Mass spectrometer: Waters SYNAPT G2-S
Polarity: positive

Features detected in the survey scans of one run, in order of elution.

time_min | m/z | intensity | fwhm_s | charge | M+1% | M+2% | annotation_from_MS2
9.08 | 399.214 | 3.2e4 | 16 | - | - | - |
9.08 | 379.245 | 2.5e4 | 21 | - | - | - |
9.17 | 341.266 | 3.8e5 | 14 | - | - | - |
9.17 | 524.370 | 1.4e5 | 13 | - | - | - | LPC 18:0, C26H54NO7P [M+H]+
9.17 | 619.436 | 1.3e5 | 14 | - | - | - |
9.17 | 305.246 | 7.4e4 | 39 | 1 | 19 | - |
9.17 | 614.482 | 6.5e4 | 14 | - | - | - |
9.17 | 280.264 | 5.9e4 | 18 | - | - | - |
9.17 | 357.240 | 5.4e4 | 14 | - | - | - |
9.17 | 453.282 | 5.2e4 | 18 | - | - | - |
9.17 | 263.237 | 4.0e4 | 21 | - | - | - |
9.17 | 283.263 | 3.3e4 | 34 | 1 | 18 | - |
9.17 | 635.412 | 3.2e4 | 30 | 1 | 37 | - |
9.17 | 245.226 | 2.2e4 | 21 | - | - | - |
9.17 | 307.224 | 1.6e4 | 18 | - | - | - |
9.17 | 469.256 | 1.4e4 | 21 | - | - | - |
9.17 | 261.221 | 1.4e4 | 13 | - | - | - |
9.23 | 297.240 | 9.8e5 | 14 | - | - | - |
9.23 | 622.470 | 2.1e5 | 21 | 1 | 46 | - |
9.23 | 283.205 | 1.5e5 | 18 | - | - | - |
9.23 | 385.292 | 1.2e5 | 18 | - | - | - |
9.23 | 577.370 | 1.1e5 | 18 | - | - | - |
9.23 | 533.344 | 9.3e4 | 18 | 1 | 28 | - |
9.23 | 429.318 | 8.5e4 | 18 | 1 | 22 | 4 |
9.23 | 623.376 | 4.8e4 | 23 | - | - | - |
9.23 | 363.308 | 4.4e4 | 30 | - | - | - |
9.23 | 489.318 | 4.0e4 | 18 | - | - | - |
9.23 | 579.350 | 3.1e4 | 13 | - | - | - |
9.23 | 401.266 | 1.7e4 | 14 | - | - | - |
9.23 | 445.292 | 1.6e4 | 18 | - | - | - |
9.23 | 413.229 | 1.4e4 | 18 | - | - | - |
9.31 | 664.517 | 4.4e5 | 18 | 1 | 49 | 20 |
9.31 | 443.333 | 7.7e4 | 21 | 1 | 23 | - |
9.31 | 399.307 | 6.8e4 | 21 | 1 | 23 | - |
9.31 | 487.359 | 5.8e4 | 18 | 1 | 25 | - |
9.31 | 531.385 | 3.8e4 | 23 | 1 | 28 | - |
9.31 | 575.410 | 2.8e4 | 23 | 1 | 35 | - |
9.31 | 467.297 | 2.7e4 | 26 | - | - | - |
9.31 | 503.334 | 2.1e4 | 30 | 1 | 29 | - |
9.31 | 459.307 | 2.1e4 | 21 | 1 | 31 | - |
9.31 | 591.386 | 2.0e4 | 26 | - | - | - |
9.31 | 526.430 | 1.9e4 | 23 | 1 | 32 | - |
9.31 | 570.456 | 1.7e4 | 23 | - | - | - |
9.31 | 707.486 | 1.7e4 | 65 | 1 | 34 | - |
9.31 | 679.438 | 1.4e4 | 23 | - | - | - |
9.31 | 482.404 | 1.4e4 | 23 | - | - | - |
9.38 | 311.255 | 1.2e6 | 18 | 1 | 16 | 2 |
9.38 | 355.282 | 2.0e5 | 18 | 1 | 19 | 3 |
9.38 | 351.250 | 7.7e4 | 14 | - | - | - |
9.38 | 327.229 | 5.9e4 | 18 | - | - | - |
9.38 | 717.458 | 4.4e4 | 18 | - | - | - |
9.38 | 371.255 | 3.1e4 | 21 | - | - | - |
9.38 | 423.271 | 2.1e4 | 30 | - | - | - |
9.38 | 415.281 | 2.1e4 | 18 | - | - | - |
9.38 | 319.261 | 2.0e4 | 18 | - | - | - |
9.38 | 663.467 | 1.9e4 | 18 | 1 | 46 | - |
9.38 | 259.169 | 1.8e4 | 18 | - | - | - |
9.38 | 473.323 | 1.7e4 | 12 | - | - | - |
9.46 | 337.235 | 1.8e6 | 12 | - | - | - |
9.46 | 256.264 | 1.1e5 | 16 | - | - | - |
9.46 | 437.287 | 8.5e4 | 16 | - | - | - |
9.46 | 547.359 | 3.2e4 | 30 | 1 | 33 | - |
9.46 | 121.102 | 2.2e4 | 30 | - | - | - |
9.46 | 730.527 | 1.7e4 | 16 | - | - | - |
9.46 | 397.293 | 1.6e4 | 26 | - | - | - |
9.46 | 407.276 | 1.5e4 | 21 | - | - | - |
9.46 | 774.555 | 1.5e4 | 16 | - | - | - |
9.46 | 751.459 | 1.5e4 | 25 | - | - | - |
9.52 | 282.279 | 1.6e5 | 17 | - | - | - |
9.52 | 689.493 | 1.5e5 | 26 | 1 | 37 | - |
9.52 | 687.477 | 8.0e4 | 30 | 1 | 40 | - |
9.52 | 691.507 | 4.5e4 | 35 | 1 | 38 | 10 |
9.52 | 685.461 | 3.9e4 | 30 | 1 | 42 | - |
9.52 | 822.646 | 3.9e4 | 26 | 1 | 59 | 31 |
9.52 | 425.286 | 3.9e4 | 12 | - | - | - |
9.52 | 736.555 | 3.8e4 | 17 | 1 | 62 | 32 |
9.52 | 385.235 | 3.3e4 | 34 | - | - | - |
9.52 | 701.455 | 3.2e4 | 26 | 1 | 37 | - |
9.52 | 376.318 | 2.8e4 | 17 | - | - | - |
9.52 | 457.291 | 2.7e4 | 12 | - | - | - |
9.52 | 683.446 | 2.3e4 | 26 | 1 | 43 | - |
9.52 | 333.276 | 1.9e4 | 21 | - | - | - |
9.52 | 559.382 | 1.8e4 | 17 | - | - | - |
9.52 | 471.327 | 1.8e4 | 17 | - | - | - |
9.52 | 335.255 | 1.7e4 | 17 | - | - | - |
9.52 | 495.328 | 1.6e4 | 12 | - | - | - |
9.52 | 515.353 | 1.6e4 | 17 | - | - | - |
9.52 | 505.349 | 1.5e4 | 34 | 1 | 36 | - |
9.52 | 549.375 | 1.5e4 | 26 | 1 | 34 | - |
9.52 | 535.359 | 1.4e4 | 25 | 1 | 41 | - |
9.52 | 575.354 | 1.4e4 | 17 | - | - | - |
9.52 | 661.463 | 1.4e4 | 39 | 1 | 41 | - |
9.58 | 362.303 | 7.7e4 | 21 | - | - | - |
9.58 | 408.307 | 6.0e4 | 12 | - | - | - |
9.58 | 163.148 | 5.1e4 | 30 | - | - | - |
9.58 | 705.470 | 4.6e4 | 30 | 1 | 41 | - |
9.58 | 131.086 | 3.9e4 | 21 | - | - | - |
9.58 | 481.313 | 3.9e4 | 12 | - | - | - |
9.58 | 427.302 | 3.9e4 | 17 | - | - | - |
9.58 | 517.349 | 3.4e4 | 26 | 1 | 31 | - |
9.58 | 451.302 | 2.8e4 | 17 | - | - | - |
9.58 | 383.276 | 2.5e4 | 21 | 1 | 23 | 74 |
9.58 | 455.276 | 2.0e4 | 16 | - | - | - |
9.58 | 107.086 | 1.8e4 | 30 | - | - | - |
9.58 | 585.374 | 1.6e4 | 21 | - | - | - |
9.58 | 429.297 | 1.4e4 | 25 | - | - | - |
9.58 | 441.319 | 1.4e4 | 16 | - | - | - |
9.58 | 339.250 | 1.3e4 | 34 | - | - | - |
9.58 | 533.323 | 1.3e4 | 21 | - | - | - |
9.67 | 325.271 | 2.4e5 | 17 | - | - | - |
9.67 | 369.297 | 9.5e4 | 14 | - | - | - |
9.67 | 649.428 | 4.5e4 | 21 | - | - | - |
9.67 | 605.402 | 3.5e4 | 17 | - | - | - |
9.67 | 693.454 | 2.9e4 | 17 | - | - | - |
9.67 | 181.159 | 2.0e4 | 17 | - | - | - |
9.67 | 244.191 | 1.8e4 | 22 | - | - | - |
9.67 | 561.375 | 1.6e4 | 30 | - | - | - |
9.67 | 341.245 | 1.5e4 | 16 | - | - | - |
9.73 | 531.364 | 9.2e4 | 25 | 1 | 30 | - |
9.73 | 413.323 | 5.7e4 | 14 | - | - | - |
9.73 | 519.366 | 5.2e4 | 30 | 1 | 33 | - |
9.73 | 547.338 | 4.2e4 | 21 | 1 | 31 | 27 |
9.73 | 491.371 | 1.5e4 | 30 | 1 | 34 | - |
9.73 | 704.457 | 1.4e4 | 30 | - | - | - |
9.73 | 227.164 | 1.4e4 | 22 | - | - | - |
9.81 | 284.295 | 1.3e5 | 17 | 1 | 18 | - |
9.81 | 411.308 | 5.9e4 | 21 | - | - | - |
9.81 | 455.334 | 4.4e4 | 30 | - | - | - |
9.81 | 533.379 | 3.1e4 | 47 | 1 | 33 | - |
9.81 | 667.452 | 2.6e4 | 46 | 1 | 44 | - |
9.81 | 671.482 | 2.2e4 | 56 | - | - | - |
9.81 | 656.492 | 1.9e4 | 17 | - | - | - |
9.81 | 707.478 | 1.7e4 | 33 | 1 | 31 | - |
9.81 | 479.334 | 1.5e4 | 17 | - | - | - |
9.81 | 427.281 | 1.4e4 | 30 | - | - | - |
9.81 | 670.470 | 1.4e4 | 56 | - | - | - |
9.81 | 563.353 | 1.4e4 | 17 | - | - | - |
9.81 | 471.307 | 1.3e4 | 14 | - | - | - |
9.87 | 383.313 | 4.4e4 | 21 | - | - | - |
9.87 | 339.287 | 4.1e4 | 17 | - | - | - |
9.87 | 310.310 | 2.3e4 | 17 | - | - | - |
9.87 | 427.338 | 1.4e4 | 17 | - | - | - |
9.96 | 355.069 | 2.6e4 | 16 | - | - | - |
9.96 | 493.348 | 2.3e4 | 16 | - | - | - |
9.96 | 591.386 | 1.7e4 | 21 | - | - | - |
9.96 | 509.323 | 1.5e4 | 16 | - | - | - |
10.02 | 593.342 | 3.0e4 | 21 | 1 | 34 | - |
10.02 | 577.370 | 2.5e4 | 21 | 1 | 31 | - |
10.02 | 549.353 | 1.9e4 | 30 | 1 | 35 | - |
10.08 | 507.364 | 3.9e4 | 16 | 1 | 29 | - |
10.08 | 523.338 | 2.5e4 | 16 | - | - | - |
10.08 | 633.432 | 2.4e4 | 16 | - | - | - |
10.08 | 441.354 | 1.8e4 | 12 | - | - | - |
10.16 | 413.266 | 7.4e5 | 17 | - | - | - |
10.16 | 669.464 | 4.8e4 | 54 | - | - | - |
10.16 | 673.499 | 3.6e4 | 56 | 1 | 44 | - |
10.16 | 467.370 | 3.1e4 | 21 | - | - | - |
10.16 | 397.328 | 2.5e4 | 17 | - | - | - |
10.16 | 689.474 | 2.4e4 | 21 | 1 | 31 | 13 |
10.16 | 685.443 | 2.3e4 | 42 | 1 | 37 | - |
10.16 | 621.375 | 2.2e4 | 21 | - | - | - |
10.16 | 605.400 | 1.9e4 | 21 | - | - | - |
10.16 | 675.514 | 1.7e4 | 38 | 1 | 42 | - |
10.16 | 663.445 | 1.4e4 | 30 | - | - | - |
10.22 | 439.338 | 1.9e4 | 26 | - | - | - |
10.30 | 338.342 | 1.0e5 | 14 | - | - | - |
10.30 | 703.504 | 1.9e4 | 17 | - | - | - |
10.36 | 650.409 | 1.1e5 | 17 | 1 | 34 | - |
10.36 | 648.433 | 7.7e4 | 17 | 1 | 19 | - |
10.36 | 615.453 | 7.2e4 | 29 | - | - | - |
10.36 | 312.326 | 5.5e4 | 17 | 1 | 22 | - |
10.36 | 670.449 | 4.2e4 | 21 | - | - | - |
10.36 | 659.480 | 3.4e4 | 17 | - | - | - |
10.36 | 629.471 | 1.5e4 | 26 | - | - | - |
10.45 | 441.297 | 6.1e4 | 16 | 1 | 25 | - |
10.45 | 457.271 | 3.8e4 | 12 | 1 | 27 | - |
10.51 | 749.516 | 2.2e4 | 17 | - | - | - |
10.57 | 617.437 | 8.9e4 | 24 | - | - | - |
10.57 | 661.464 | 7.3e4 | 16 | - | - | - |
10.57 | 645.490 | 5.0e4 | 24 | - | - | - |
10.57 | 653.473 | 3.3e4 | 46 | 1 | 40 | - |
10.57 | 684.560 | 2.1e4 | 16 | - | - | - |
10.57 | 611.422 | 1.8e4 | 21 | - | - | - |
10.57 | 619.410 | 1.6e4 | 21 | - | - | - |
10.57 | 469.385 | 1.4e4 | 12 | 1 | 33 | - |
10.65 | 655.486 | 2.2e4 | 50 | - | - | - |
10.71 | 638.466 | 2.7e4 | 17 | - | - | - |
10.71 | 671.463 | 2.4e4 | 46 | 1 | 41 | 25 |
10.71 | 640.443 | 1.8e4 | 25 | - | - | - |
10.71 | 646.452 | 1.3e4 | 17 | 1 | 46 | - |
10.85 | 656.421 | 3.9e4 | 17 | - | - | - |
10.85 | 667.488 | 1.5e4 | 16 | - | - | - |
10.85 | 664.508 | 1.4e4 | 12 | - | - | - |
11.19 | 742.515 | 2.5e4 | 20 | 1 | 52 | - |
11.27 | 725.027 | 1.5e4 | 17 | 2 | 83 | - |
11.47 | 792.589 | 2.0e4 | 17 | 1 | 52 | 15 | PC O-38:6, C46H82NO7P [M+H]+
11.53 | 536.165 | 6.3e4 | 20 | - | - | - |
11.53 | 557.094 | 4.5e4 | 20 | - | - | - |
12.28 | 610.183 | 1.4e5 | 20 | - | - | - |
12.28 | 629.453 | 1.3e4 | 20 | 1 | 40 | 25 |
12.36 | 655.468 | 1.2e5 | 15 | 1 | 40 | - |
12.36 | 639.494 | 4.7e4 | 15 | 1 | 42 | - |
12.36 | 634.539 | 2.7e4 | 15 | 1 | 45 | - |
12.36 | 617.512 | 1.5e4 | 20 | 1 | 37 | 11 |
12.48 | 663.453 | 1.3e5 | 12 | 1 | 44 | 10 |
12.48 | 701.408 | 7.4e4 | 12 | - | - | - | C42H63KO4P+
12.48 | 685.434 | 5.2e4 | 12 | - | - | - |
12.56 | 709.514 | 5.5e4 | 12 | - | - | - |
13.17 | 657.484 | 3.8e4 | 17 | 1 | 39 | 20 |
13.17 | 641.510 | 1.3e4 | 17 | 1 | 42 | 11 |
13.23 | 684.201 | 5.0e4 | 13 | - | - | - |
13.23 | 103.956 | 3.9e4 | 20 | - | - | - |
13.23 | 144.982 | 2.3e4 | 20 | 1 | 5 | 46 |
13.23 | 105.954 | 1.9e4 | 17 | - | - | - |
13.38 | 597.177 | 1.4e4 | 17 | - | - | - |
13.44 | 139.988 | 2.2e5 | 21 | - | - | - |
13.52 | 755.619 | 1.4e4 | 13 | - | - | - |
13.86 | 113.964 | 1.6e4 | 48 | - | - | - |
